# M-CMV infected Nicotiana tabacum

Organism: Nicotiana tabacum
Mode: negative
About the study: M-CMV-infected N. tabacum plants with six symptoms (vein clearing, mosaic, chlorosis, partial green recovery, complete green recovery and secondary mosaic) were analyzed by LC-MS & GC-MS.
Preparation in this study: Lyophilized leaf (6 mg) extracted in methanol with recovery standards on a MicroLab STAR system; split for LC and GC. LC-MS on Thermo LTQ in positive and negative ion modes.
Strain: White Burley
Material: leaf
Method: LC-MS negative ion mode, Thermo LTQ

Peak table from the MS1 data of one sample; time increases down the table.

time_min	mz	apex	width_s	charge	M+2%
6.02	748.5	1.4e4	13	-	-
6.02	658.9	5.3e3	2	-	-
6.03	907.3	2.4e4	4	1	-
6.03	941.3	5.4e3	4	-	-
6.04	817.7	1.3e5	7	1	11
6.04	357.4	5.5e3	15	-	-
6.04	915.7	6.9e3	3	1	-
6.05	773.7	1.1e4	14	-	-
6.05	938.6	1.0e4	10	-	-
6.05	167.2	6.0e3	12	-	-
6.06	815.7	5.9e5	6	1	-
6.07	393.3	1.9e4	3	1	15
6.07	940.5	7.3e3	11	-	-
6.08	911.4	7.0e3	7	-	-
6.08	831.1	5.6e3	4	-	-
6.09	311.4	2.6e4	2	1	8
6.09	667.5	9.4e3	4	-	-
6.09	793.0	8.0e3	2	-	-
6.10	925.6	2.0e4	14	1	-
6.10	922.9	1.5e4	4	-	-
6.10	622.8	7.1e3	26	-	-
6.10	173.0	1.6e4	50	-	-
6.10	874.8	1.4e4	33	-	-
6.13	255.3	8.4e4	3	-	-
6.13	373.0	6.9e4	2	1	-
6.13	329.0	5.1e4	2	1	-
6.13	372.2	1.4e4	2	-	-
6.13	135.0	2.0e4	3	-	-
6.14	873.7	1.5e4	49	-	-
6.14	714.7	6.5e3	10	-	-
6.14	328.4	5.7e3	3	-	-
6.16	587.6	6.6e3	10	1	-
6.18	875.7	9.5e3	27	-	-
6.18	717.0	6.6e3	7	-	-
6.20	280.5	6.2e3	3	-	-
6.20	861.5	5.3e3	10	-	-
6.21	372.3	9.5e4	4	-	-
6.21	745.6	2.4e4	6	1	-
6.22	329.0	4.5e5	2	1	-
6.22	659.2	9.4e4	2	-	-
6.22	683.5	2.9e4	4	1	22
6.22	841.7	2.0e4	5	1	-
6.22	674.9	6.6e3	2	-	-
6.22	327.5	5.8e3	5	-	-
6.22	707.7	5.4e3	2	-	-
6.23	372.9	6.4e5	2	1	4
6.23	255.4	5.9e5	2	1	2
6.23	91.0	1.7e5	2	1	-
6.23	135.0	1.4e5	2	1	3
6.23	371.8	3.8e4	3	-	-
6.23	819.7	1.9e4	4	1	24
6.23	833.7	1.7e4	12	1	18
6.23	753.5	6.1e3	4	1	-
6.23	862.5	5.2e3	6	-	-
6.23	923.6	5.2e4	15	1	-
6.23	913.5	2.2e4	4	1	30
6.23	765.6	9.7e3	3	1	-
6.23	935.4	7.1e3	6	1	-
6.23	909.6	6.8e3	4	-	-
6.27	144.9	2.9e4	13	-	-
